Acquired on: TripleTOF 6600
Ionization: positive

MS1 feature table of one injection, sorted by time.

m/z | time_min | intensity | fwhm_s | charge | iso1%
246.860 | 2.99 | 1.7e3 | 6 | 1 | 12
277.858 | 2.99 | 1.6e3 | 4 | 1 | 13
236.832 | 2.99 | 1.5e3 | 4 | - | -
477.819 | 2.99 | 1.4e3 | 6 | 1 | 43
618.942 | 2.99 | 1.2e3 | 4 | 1 | 45
441.798 | 2.99 | 1.1e3 | 7 | - | -
282.127 | 3.01 | 2.8e3 | 3 | 2 | 29
273.613 | 3.01 | 1.4e3 | 3 | - | -
283.805 | 3.03 | 2.8e3 | 4 | 3 | 52
267.618 | 3.03 | 2.8e3 | 3 | - | -
370.253 | 3.03 | 1.4e3 | 4 | 1 | 19
422.217 | 3.03 | 1.2e3 | 4 | 1 | 29
410.225 | 3.03 | 1.2e3 | 4 | - | -
447.195 | 3.03 | 1.0e3 | 3 | - | -
333.189 | 3.05 | 8.9e3 | 4 | 2 | 34
199.624 | 3.05 | 3.8e3 | 5 | 2 | 23
278.481 | 3.05 | 3.3e3 | 4 | 3 | 47
409.233 | 3.05 | 2.7e3 | 4 | 2 | 49
795.478 | 3.05 | 2.6e3 | 4 | 1 | 42
204.133 | 3.05 | 2.5e3 | 4 | 1 | 9
270.191 | 3.05 | 2.5e3 | 4 | - | -
417.217 | 3.05 | 2.5e3 | 4 | 2 | 40
225.644 | 3.05 | 2.4e3 | 4 | 2 | 28
425.202 | 3.05 | 1.9e3 | 4 | 2 | 44
253.164 | 3.05 | 1.7e3 | 4 | 1 | 19
337.195 | 3.05 | 1.2e3 | 4 | 1 | 26
381.221 | 3.05 | 1.2e3 | 4 | - | -
270.056 | 3.06 | 1.2e3 | 4 | - | -
467.174 | 3.06 | 1.0e3 | 4 | - | -
262.070 | 3.07 | 3.3e3 | 4 | 2 | 24
509.268 | 3.07 | 1.4e3 | 9 | 1 | 30
215.136 | 3.07 | 1.3e3 | 5 | - | -
507.165 | 3.07 | 1.1e3 | 4 | - | -
637.337 | 3.10 | 9.1e3 | 4 | 3 | 90
479.006 | 3.10 | 8.2e3 | 4 | - | -
360.189 | 3.10 | 3.0e3 | 6 | - | -
491.733 | 3.10 | 2.2e3 | 4 | 2 | 45
449.984 | 3.10 | 2.2e3 | 4 | 2 | 54
487.992 | 3.10 | 2.2e3 | 4 | - | -
487.741 | 3.10 | 2.0e3 | 4 | 2 | 63
393.589 | 3.10 | 2.0e3 | 3 | - | -
390.596 | 3.10 | 1.8e3 | 3 | - | -
491.985 | 3.10 | 1.7e3 | 4 | - | -
393.789 | 3.10 | 1.6e3 | 4 | - | -
330.678 | 3.10 | 1.4e3 | 3 | - | -
394.207 | 3.10 | 1.4e3 | 4 | - | -
147.111 | 3.10 | 1.4e3 | 3 | - | -
414.555 | 3.10 | 1.2e3 | 19 | 3 | 39
360.590 | 3.10 | 1.2e3 | 3 | - | -
491.483 | 3.10 | 1.1e3 | 3 | - | -
655.310 | 3.10 | 1.1e3 | 3 | 3 | 70
394.410 | 3.10 | 1.0e3 | 4 | - | -
383.608 | 3.12 | 4.9e3 | 4 | - | -
342.165 | 3.12 | 4.8e3 | 3 | 2 | 26
173.090 | 3.12 | 2.6e3 | 3 | - | -
360.389 | 3.12 | 2.2e3 | 4 | - | -
450.234 | 3.12 | 2.1e3 | 4 | - | -
358.798 | 3.12 | 1.8e3 | 4 | 3 | 49
376.145 | 3.12 | 1.7e3 | 3 | 1 | 24
390.395 | 3.12 | 1.7e3 | 3 | - | -
336.153 | 3.12 | 1.6e3 | 3 | - | -
353.474 | 3.12 | 1.5e3 | 3 | 3 | 58
182.079 | 3.12 | 1.5e3 | 4 | - | -
484.246 | 3.12 | 1.1e3 | 3 | - | -
358.463 | 3.12 | 1.1e3 | 3 | - | -
393.389 | 3.12 | 1.0e3 | 3 | - | -
324.639 | 3.13 | 3.3e3 | 4 | 2 | 34
347.161 | 3.13 | 1.9e3 | 3 | - | -
334.195 | 3.14 | 2.3e3 | 2 | - | -
350.844 | 3.14 | 2.2e3 | 3 | 3 | 57
374.837 | 3.14 | 1.9e3 | 4 | 3 | 59
281.380 | 3.14 | 1.3e3 | 2 | - | -
525.762 | 3.14 | 1.1e3 | 3 | 2 | 51
353.929 | 3.16 | 4.9e3 | 4 | 2 | 32
471.569 | 3.16 | 2.5e3 | 4 | 3 | 69
367.938 | 3.16 | 1.7e3 | 3 | - | -
368.189 | 3.16 | 1.5e3 | 3 | - | -
385.240 | 3.17 | 9.2e3 | 3 | 1 | 11
506.272 | 3.17 | 6.4e3 | 3 | 1 | 24
229.639 | 3.17 | 5.1e3 | 4 | 2 | 24
272.157 | 3.17 | 4.5e3 | 3 | 1 | 8
217.135 | 3.17 | 4.4e3 | 3 | - | -
257.637 | 3.17 | 3.3e3 | 4 | - | -
245.129 | 3.17 | 2.8e3 | 3 | - | -
516.280 | 3.17 | 2.5e3 | 3 | - | -
234.643 | 3.17 | 2.1e3 | 3 | - | -
471.225 | 3.17 | 1.8e3 | 4 | - | -
258.141 | 3.17 | 1.7e3 | 4 | - | -
261.638 | 3.17 | 1.7e3 | 4 | - | -
272.614 | 3.17 | 1.1e3 | 3 | - | -
252.633 | 3.19 | 7.6e3 | 4 | 2 | 41
259.406 | 3.19 | 4.9e3 | 3 | - | -
517.300 | 3.19 | 3.7e3 | 3 | 2 | 49
302.673 | 3.19 | 2.3e3 | 3 | 2 | 45
353.196 | 3.19 | 2.0e3 | 4 | - | -
316.193 | 3.19 | 1.4e3 | 3 | - | -
254.903 | 3.19 | 1.1e3 | 3 | - | -
505.268 | 3.19 | 1.0e3 | 3 | - | -
402.191 | 3.20 | 1.8e3 | 6 | 1 | 34
419.222 | 3.21 | 9.5e3 | 3 | - | -
353.146 | 3.21 | 6.0e3 | 3 | 2 | 35
408.238 | 3.21 | 4.7e3 | 3 | 1 | 24
221.092 | 3.21 | 4.4e3 | 3 | 3 | 31
566.289 | 3.21 | 2.8e3 | 3 | 1 | 30
361.132 | 3.21 | 2.5e3 | 3 | 2 | 33
235.767 | 3.21 | 2.2e3 | 3 | 3 | 39
221.126 | 3.21 | 1.4e3 | 3 | - | -
249.121 | 3.21 | 1.4e3 | 3 | - | -
345.663 | 3.21 | 1.2e3 | 3 | - | -
325.167 | 3.21 | 1.1e3 | 3 | 2 | 39
689.317 | 3.21 | 1.0e3 | 3 | 1 | 38
489.263 | 3.23 | 3.3e3 | 4 | 1 | 24
284.837 | 3.23 | 2.8e3 | 4 | 3 | 44
387.193 | 3.23 | 1.4e3 | 4 | - | -
351.283 | 3.24 | 7.2e3 | 5 | 1 | 18
337.183 | 3.24 | 3.9e3 | 3 | 2 | 35
302.165 | 3.24 | 3.6e3 | 4 | 2 | 32
373.265 | 3.24 | 2.7e3 | 5 | 1 | 20
317.180 | 3.24 | 1.2e3 | 4 | - | -
449.223 | 3.25 | 2.4e3 | 5 | - | -
448.967 | 3.25 | 1.9e3 | 3 | - | -
319.338 | 3.25 | 1.4e3 | 4 | 3 | 53
439.982 | 3.27 | 7.9e3 | 4 | - | -
352.188 | 3.27 | 7.0e3 | 4 | - | -
383.004 | 3.27 | 5.6e3 | 4 | - | -
383.203 | 3.27 | 4.9e3 | 4 | - | -
294.670 | 3.27 | 4.9e3 | 3 | 2 | 30
415.228 | 3.27 | 3.6e3 | 4 | 2 | 43
478.502 | 3.27 | 2.9e3 | 4 | 2 | 56
383.404 | 3.27 | 2.8e3 | 4 | - | -
352.388 | 3.27 | 2.8e3 | 3 | - | -
478.752 | 3.27 | 2.7e3 | 5 | - | -
448.716 | 3.27 | 2.1e3 | 3 | - | -
410.959 | 3.27 | 2.0e3 | 3 | 2 | 39
411.209 | 3.27 | 1.8e3 | 3 | - | -
452.709 | 3.27 | 1.7e3 | 3 | 2 | 47
394.410 | 3.27 | 1.6e3 | 3 | - | -
394.210 | 3.27 | 1.6e3 | 3 | - | -
265.804 | 3.27 | 1.5e3 | 3 | 3 | 39
319.504 | 3.27 | 1.4e3 | 4 | - | -
383.604 | 3.27 | 1.3e3 | 4 | - | -
359.175 | 3.27 | 1.2e3 | 3 | - | -
452.959 | 3.27 | 1.1e3 | 3 | - | -
394.611 | 3.27 | 1.1e3 | 4 | - | -
277.155 | 3.28 | 6.0e3 | 4 | 3 | 45
358.207 | 3.28 | 2.3e3 | 4 | 2 | 33
362.683 | 3.28 | 1.6e3 | 4 | 2 | 51
251.801 | 3.28 | 1.3e3 | 3 | 3 | 41
310.917 | 3.28 | 1.3e3 | 7 | - | -
292.132 | 3.28 | 1.1e3 | 3 | - | -
466.193 | 3.28 | 1.1e3 | 3 | - | -
315.423 | 3.30 | 7.2e3 | 4 | - | -
208.652 | 3.30 | 4.6e3 | 3 | 2 | 21
644.405 | 3.30 | 4.0e3 | 3 | 1 | 32
419.893 | 3.30 | 3.7e3 | 4 | 3 | 69
726.363 | 3.30 | 3.5e3 | 3 | 1 | 37
215.137 | 3.30 | 1.7e3 | 2 | - | -
341.680 | 3.30 | 1.7e3 | 3 | 2 | 45
613.278 | 3.30 | 1.6e3 | 3 | 1 | 30
382.659 | 3.30 | 1.6e3 | 3 | - | -
349.666 | 3.30 | 1.5e3 | 3 | 2 | 37
545.337 | 3.30 | 1.5e3 | 3 | - | -
333.696 | 3.30 | 1.4e3 | 3 | - | -
175.117 | 3.30 | 1.4e3 | 3 | - | -
255.442 | 3.30 | 1.3e3 | 3 | 3 | 32
375.222 | 3.30 | 1.1e3 | 4 | - | -
428.541 | 3.34 | 1.5e3 | 3 | 3 | 76
325.231 | 3.34 | 1.3e3 | 7 | - | -
409.738 | 3.35 | 6.4e3 | 3 | 2 | 44
353.196 | 3.35 | 6.4e3 | 3 | 2 | 37
439.837 | 3.35 | 5.3e3 | 4 | 3 | 65
338.143 | 3.35 | 4.0e3 | 3 | 1 | 19
445.160 | 3.35 | 3.4e3 | 4 | 3 | 52
469.237 | 3.35 | 2.5e3 | 4 | 1 | 27
434.514 | 3.35 | 2.3e3 | 3 | 3 | 74
444.826 | 3.35 | 1.9e3 | 3 | - | -
659.251 | 3.35 | 1.6e3 | 4 | 2 | 59
651.268 | 3.35 | 1.6e3 | 4 | 2 | 61
330.130 | 3.35 | 1.5e3 | 4 | - | -
302.673 | 3.35 | 1.1e3 | 3 | - | -
279.665 | 3.37 | 4.7e3 | 4 | 2 | 33
386.196 | 3.37 | 1.9e3 | 14 | - | -
454.153 | 3.38 | 8.9e3 | 3 | 2 | 42
869.351 | 3.38 | 8.4e3 | 3 | 1 | 38
446.169 | 3.38 | 7.7e3 | 3 | 2 | 45
462.139 | 3.38 | 5.0e3 | 3 | 2 | 44
282.154 | 3.38 | 4.8e3 | 3 | 2 | 31
308.429 | 3.38 | 3.8e3 | 3 | 3 | 53
461.635 | 3.38 | 3.3e3 | 3 | - | -
447.164 | 3.38 | 3.2e3 | 3 | 2 | 37
569.252 | 3.38 | 3.1e3 | 4 | 1 | 26
297.779 | 3.38 | 2.2e3 | 3 | - | -
298.444 | 3.38 | 1.6e3 | 3 | 3 | 40
331.158 | 3.38 | 1.5e3 | 4 | 3 | 46
306.171 | 3.38 | 1.5e3 | 6 | 1 | 19
453.194 | 3.38 | 1.3e3 | 3 | - | -
635.252 | 3.38 | 1.3e3 | 3 | - | -
341.154 | 3.39 | 2.3e3 | 4 | 3 | 46
388.211 | 3.39 | 2.0e3 | 4 | - | -
352.286 | 3.39 | 1.1e3 | 8 | - | -
329.518 | 3.41 | 6.7e3 | 3 | 3 | 54
547.899 | 3.41 | 4.4e3 | 4 | 3 | 93
385.673 | 3.41 | 2.6e3 | 4 | - | -
411.177 | 3.42 | 5.6e3 | 4 | 2 | 49
411.428 | 3.42 | 4.2e3 | 4 | 2 | 26
308.138 | 3.42 | 3.7e3 | 4 | - | -
439.728 | 3.42 | 3.1e3 | 5 | - | -
308.339 | 3.42 | 2.9e3 | 4 | - | -
439.977 | 3.42 | 1.5e3 | 3 | - | -
352.183 | 3.42 | 1.4e3 | 4 | - | -
308.539 | 3.42 | 1.3e3 | 3 | - | -
512.890 | 3.42 | 1.0e3 | 3 | 3 | 80
453.484 | 3.42 | 1.0e3 | 3 | - | -
408.238 | 3.43 | 4.0e3 | 3 | 1 | 24
641.772 | 3.43 | 1.6e3 | 4 | - | -
451.236 | 3.43 | 1.6e3 | 4 | - | -
427.851 | 3.43 | 1.4e3 | 4 | 3 | 41
523.248 | 3.43 | 1.1e3 | 4 | - | -
286.163 | 3.45 | 6.3e3 | 4 | 1 | 17
323.969 | 3.45 | 6.1e3 | 4 | - | -
404.709 | 3.45 | 5.8e3 | 4 | - | -
324.170 | 3.45 | 4.8e3 | 4 | - | -
404.960 | 3.45 | 4.6e3 | 4 | - | -
263.101 | 3.45 | 4.3e3 | 4 | 1 | 11
324.370 | 3.45 | 2.5e3 | 4 | - | -
246.074 | 3.45 | 1.4e3 | 4 | - | -
539.275 | 3.45 | 1.2e3 | 2 | 3 | 84
360.643 | 3.46 | 8.0e3 | 3 | 2 | 34
368.640 | 3.46 | 1.4e3 | 4 | 2 | 36
361.642 | 3.46 | 1.2e3 | 3 | - | -
258.157 | 3.48 | 8.4e3 | 3 | 3 | 41
430.263 | 3.48 | 7.3e3 | 3 | 1 | 21
289.136 | 3.48 | 7.1e3 | 3 | 3 | 45
361.205 | 3.48 | 6.6e3 | 3 | 1 | 22
352.220 | 3.48 | 4.6e3 | 3 | 2 | 36
442.204 | 3.48 | 3.5e3 | 3 | 2 | 45
262.411 | 3.48 | 3.3e3 | 3 | - | -
310.862 | 3.48 | 3.2e3 | 3 | 3 | 65
522.809 | 3.48 | 3.0e3 | 3 | 2 | 55
276.809 | 3.48 | 2.7e3 | 3 | 3 | 44
295.140 | 3.48 | 2.6e3 | 3 | 3 | 46
201.638 | 3.48 | 2.4e3 | 3 | 2 | 21
463.690 | 3.48 | 2.3e3 | 4 | 2 | 45
251.172 | 3.48 | 1.7e3 | 3 | - | -
790.463 | 3.48 | 1.7e3 | 3 | - | -
216.133 | 3.48 | 1.7e3 | 3 | - | -
329.216 | 3.48 | 1.6e3 | 3 | - | -
414.708 | 3.48 | 1.5e3 | 3 | 2 | 49
402.192 | 3.48 | 1.4e3 | 7 | 1 | 26
462.252 | 3.48 | 1.4e3 | 3 | - | -
422.694 | 3.48 | 1.3e3 | 3 | - | -
412.252 | 3.48 | 1.3e3 | 3 | - | -
406.725 | 3.48 | 1.3e3 | 3 | - | -
263.139 | 3.48 | 1.2e3 | 2 | - | -
465.789 | 3.48 | 1.1e3 | 3 | - | -
215.636 | 3.48 | 1.0e3 | 3 | - | -
406.222 | 3.49 | 8.3e3 | 3 | 1 | 27
217.103 | 3.49 | 3.1e3 | 3 | - | -
820.603 | 3.52 | 7.7e3 | 4 | 2 | 56
861.116 | 3.52 | 2.0e3 | 3 | 2 | 52
860.866 | 3.52 | 1.2e3 | 3 | 2 | 133
310.774 | 3.52 | 1.1e3 | 3 | - | -
631.766 | 3.52 | 1.0e3 | 3 | 2 | 71
780.090 | 3.53 | 7.9e3 | 4 | 2 | 50
779.840 | 3.53 | 5.5e3 | 4 | 2 | 114
820.353 | 3.53 | 5.3e3 | 4 | 2 | 121
788.422 | 3.53 | 2.9e3 | 3 | 3 | 114
971.756 | 3.53 | 2.8e3 | 4 | 3 | 129
388.214 | 3.53 | 2.5e3 | 6 | 2 | 33
481.247 | 3.53 | 2.2e3 | 4 | - | -
388.467 | 3.53 | 1.6e3 | 3 | - | -
404.386 | 3.53 | 1.2e3 | 3 | - | -
485.059 | 3.53 | 1.2e3 | 4 | - | -
1039.450 | 3.53 | 1.2e3 | 3 | 3 | 160
474.259 | 3.54 | 6.7e3 | 5 | - | -
338.901 | 3.54 | 6.4e3 | 4 | - | -
339.045 | 3.54 | 2.6e3 | 4 | - | -
484.240 | 3.54 | 2.3e3 | 4 | - | -
484.441 | 3.54 | 2.0e3 | 3 | - | -
481.046 | 3.54 | 1.7e3 | 3 | - | -
494.224 | 3.54 | 1.6e3 | 4 | 1 | 38
605.049 | 3.54 | 1.6e3 | 3 | 2 | 69
605.299 | 3.54 | 1.5e3 | 3 | - | -
451.041 | 3.54 | 1.5e3 | 3 | - | -
601.307 | 3.54 | 1.4e3 | 3 | 2 | 37
481.448 | 3.54 | 1.4e3 | 3 | - | -
478.250 | 3.54 | 1.4e3 | 4 | - | -
403.869 | 3.54 | 1.3e3 | 3 | - | -
484.642 | 3.54 | 1.3e3 | 3 | - | -
601.056 | 3.54 | 1.2e3 | 3 | 2 | 82
450.841 | 3.54 | 1.2e3 | 3 | - | -
484.040 | 3.54 | 1.2e3 | 3 | - | -
339.188 | 3.54 | 1.1e3 | 3 | - | -
376.206 | 3.54 | 1.1e3 | 3 | - | -
597.563 | 3.54 | 1.1e3 | 3 | - | -
401.207 | 3.54 | 1.1e3 | 3 | - | -
451.241 | 3.54 | 1.0e3 | 3 | - | -
488.305 | 3.56 | 5.8e3 | 4 | 1 | 25
260.195 | 3.56 | 2.5e3 | 4 | 1 | 15
351.283 | 3.56 | 1.6e3 | 3 | - | -
435.676 | 3.56 | 1.5e3 | 4 | - | -
515.326 | 3.57 | 5.7e3 | 4 | 1 | 25
350.204 | 3.57 | 5.3e3 | 3 | 2 | 32
274.185 | 3.57 | 4.1e3 | 4 | - | -
385.216 | 3.57 | 2.7e3 | 4 | - | -
408.238 | 3.57 | 1.8e3 | 3 | - | -
249.654 | 3.57 | 1.7e3 | 3 | - | -
371.226 | 3.57 | 1.7e3 | 3 | - | -
277.141 | 3.57 | 1.1e3 | 4 | - | -
354.211 | 3.57 | 1.1e3 | 3 | - | -
336.927 | 3.59 | 5.3e3 | 3 | 2 | 31
290.177 | 3.59 | 4.3e3 | 7 | 1 | 19
337.178 | 3.59 | 4.1e3 | 3 | - | -
448.900 | 3.59 | 1.6e3 | 3 | 3 | 96
188.069 | 3.59 | 1.4e3 | 3 | - | -
181.024 | 3.60 | 3.0e3 | 40 | 1 | 6
505.236 | 3.60 | 1.1e3 | 3 | - | -
420.707 | 3.61 | 2.8e3 | 4 | 2 | 45
562.279 | 3.61 | 2.7e3 | 3 | 1 | 30
364.834 | 3.61 | 2.4e3 | 4 | 3 | 55
477.248 | 3.61 | 1.6e3 | 3 | 2 | 53
254.442 | 3.61 | 1.4e3 | 3 | - | -
723.362 | 3.61 | 1.3e3 | 3 | - | -
381.159 | 3.61 | 1.2e3 | 3 | 1 | 14
300.618 | 3.61 | 1.1e3 | 3 | - | -
356.520 | 3.63 | 2.5e3 | 3 | 3 | 61
406.204 | 3.63 | 1.6e3 | 3 | 3 | 48
370.156 | 3.63 | 1.3e3 | 3 | - | -
358.207 | 3.64 | 9.8e3 | 3 | 2 | 38
283.149 | 3.64 | 9.6e3 | 3 | 2 | 23
565.289 | 3.64 | 9.1e3 | 3 | 2 | 57
239.141 | 3.64 | 9.0e3 | 3 | 3 | 38
283.400 | 3.64 | 5.8e3 | 4 | - | -
415.169 | 3.64 | 5.2e3 | 3 | 1 | 24
309.681 | 3.64 | 5.0e3 | 3 | 2 | 35
278.646 | 3.64 | 4.4e3 | 3 | - | -
265.804 | 3.64 | 4.2e3 | 3 | 3 | 39
389.844 | 3.64 | 3.3e3 | 3 | 3 | 58
292.635 | 3.64 | 2.8e3 | 2 | 2 | 27
395.168 | 3.64 | 2.4e3 | 3 | 3 | 49
266.164 | 3.64 | 1.8e3 | 3 | - | -
292.887 | 3.64 | 1.7e3 | 4 | - | -
394.833 | 3.64 | 1.5e3 | 3 | 1 | 35
279.644 | 3.64 | 1.4e3 | 3 | - | -
418.238 | 3.64 | 1.3e3 | 3 | - | -
384.521 | 3.64 | 1.3e3 | 3 | - | -
273.132 | 3.64 | 1.3e3 | 3 | - | -
318.154 | 3.64 | 1.1e3 | 3 | - | -
576.278 | 3.64 | 1.1e3 | 3 | - | -
584.262 | 3.64 | 1.0e3 | 3 | 2 | 45
341.154 | 3.66 | 4.8e3 | 3 | 3 | 55
327.201 | 3.66 | 3.8e3 | 4 | 1 | 20
336.197 | 3.66 | 1.7e3 | 30 | - | -
555.220 | 3.67 | 3.0e3 | 4 | 1 | 30
523.246 | 3.67 | 2.6e3 | 7 | 1 | 34
392.685 | 3.67 | 2.0e3 | 4 | 2 | 48
395.381 | 3.67 | 1.7e3 | 4 | - | -
404.386 | 3.67 | 1.3e3 | 3 | - | -
485.062 | 3.67 | 1.2e3 | 4 | - | -
413.200 | 3.68 | 1.4e3 | 4 | - | -
246.179 | 3.70 | 7.8e3 | 3 | 1 | 14
246.126 | 3.70 | 5.8e3 | 3 | 1 | 14
251.145 | 3.70 | 4.5e3 | 3 | - | -
541.270 | 3.70 | 3.1e3 | 4 | 1 | 23
274.120 | 3.70 | 2.4e3 | 3 | 1 | 18
502.265 | 3.70 | 2.3e3 | 3 | 1 | 26
373.188 | 3.70 | 2.2e3 | 3 | 1 | 25
147.111 | 3.70 | 2.1e3 | 3 | - | -
287.110 | 3.70 | 1.8e3 | 3 | 2 | 29
402.833 | 3.70 | 1.6e3 | 4 | - | -
229.099 | 3.70 | 1.5e3 | 3 | - | -
356.162 | 3.70 | 1.1e3 | 3 | 1 | 20
252.638 | 3.70 | 1.1e3 | 3 | - | -
576.786 | 3.71 | 7.7e3 | 4 | 2 | 66
361.516 | 3.71 | 4.4e3 | 4 | 3 | 38
324.908 | 3.71 | 1.6e3 | 3 | - | -
438.879 | 3.71 | 1.4e3 | 3 | 3 | 74
483.754 | 3.71 | 1.3e3 | 4 | 2 | 83
250.094 | 3.71 | 1.3e3 | 4 | - | -
397.510 | 3.71 | 1.2e3 | 3 | 3 | 81
325.159 | 3.71 | 1.0e3 | 4 | - | -
279.166 | 3.72 | 7.4e3 | 3 | 2 | 30
307.146 | 3.72 | 3.9e3 | 4 | - | -
215.137 | 3.72 | 2.6e3 | 4 | - | -
677.356 | 3.72 | 1.6e3 | 4 | 1 | 38
496.283 | 3.72 | 1.2e3 | 4 | 1 | 26
597.315 | 3.72 | 1.2e3 | 3 | - | -
244.138 | 3.74 | 4.8e3 | 3 | 2 | 26
335.696 | 3.74 | 4.2e3 | 30 | - | -
444.759 | 3.74 | 3.8e3 | 3 | 2 | 51
387.738 | 3.74 | 2.0e3 | 3 | - | -
307.636 | 3.75 | 3.7e3 | 2 | 2 | 29
584.328 | 3.75 | 2.5e3 | 4 | - | -
218.058 | 3.75 | 2.4e3 | 4 | - | -
292.167 | 3.75 | 2.2e3 | 3 | - | -
430.209 | 3.75 | 2.2e3 | 4 | - | -
367.276 | 3.75 | 2.2e3 | 4 | - | -
315.621 | 3.75 | 1.7e3 | 3 | - | -
331.142 | 3.75 | 1.6e3 | 3 | - | -
264.158 | 3.75 | 1.3e3 | 4 | - | -
